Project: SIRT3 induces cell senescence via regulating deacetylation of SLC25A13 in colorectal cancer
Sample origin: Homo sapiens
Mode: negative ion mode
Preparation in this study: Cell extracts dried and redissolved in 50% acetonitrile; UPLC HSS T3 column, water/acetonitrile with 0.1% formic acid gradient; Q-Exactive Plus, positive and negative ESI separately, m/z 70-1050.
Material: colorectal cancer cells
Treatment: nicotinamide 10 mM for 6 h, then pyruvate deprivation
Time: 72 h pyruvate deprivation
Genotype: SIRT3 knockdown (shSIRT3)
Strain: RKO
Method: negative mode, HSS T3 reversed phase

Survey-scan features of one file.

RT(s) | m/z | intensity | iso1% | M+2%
749 | 578.2171 | 2.4e5 | - | -
750 | 269.2112 | 1.3e6 | - | -
750 | 271.2268 | 9.9e5 | - | -
750 | 115.8791 | 3.0e5 | - | -
750 | 91.0282 | 2.0e5 | - | -
751 | 133.0124 | 4.1e5 | - | -
751 | 384.2562 | 3.8e5 | - | -
751 | 346.2850 | 3.6e5 | - | -
751 | 146.0534 | 2.2e5 | - | -
751 | 135.8929 | 2.1e5 | - | -
751 | 101.9223 | 2.1e5 | - | -
751 | 534.3184 | 1.9e5 | - | -
751 | 325.2734 | 1.9e5 | - | -
752 | 338.2325 | 1.6e6 | 24 | -
752 | 114.9322 | 1.5e6 | - | -
752 | 243.1953 | 1.5e6 | - | -
752 | 165.0176 | 1.2e6 | - | -
752 | 312.2533 | 1.0e6 | 22 | -
752 | 311.2215 | 9.7e5 | - | -
752 | 764.5208 | 8.0e5 | 38 | -
752 | 231.9303 | 7.8e5 | - | -
752 | 410.1750 | 7.7e5 | 23 | -
752 | 128.9577 | 7.3e5 | - | -
752 | 688.4899 | 6.9e5 | 60 | -
752 | 726.5418 | 6.4e5 | 52 | -
752 | 336.2532 | 5.4e5 | - | -
752 | 306.2427 | 4.9e5 | - | -
752 | 400.1461 | 4.6e5 | - | -
752 | 324.2531 | 4.5e5 | - | -
752 | 382.2584 | 4.4e5 | - | -
752 | 506.2868 | 4.4e5 | 32 | -
752 | 397.1671 | 4.3e5 | - | -
752 | 686.4742 | 4.2e5 | - | -
752 | 468.1804 | 4.0e5 | - | -
752 | 773.5311 | 4.0e5 | - | -
752 | 746.5107 | 3.4e5 | 49 | -
752 | 690.6021 | 3.4e5 | 62 | -
752 | 866.5026 | 3.3e5 | - | -
752 | 102.9301 | 3.3e5 | - | -
752 | 97.9295 | 3.2e5 | - | -
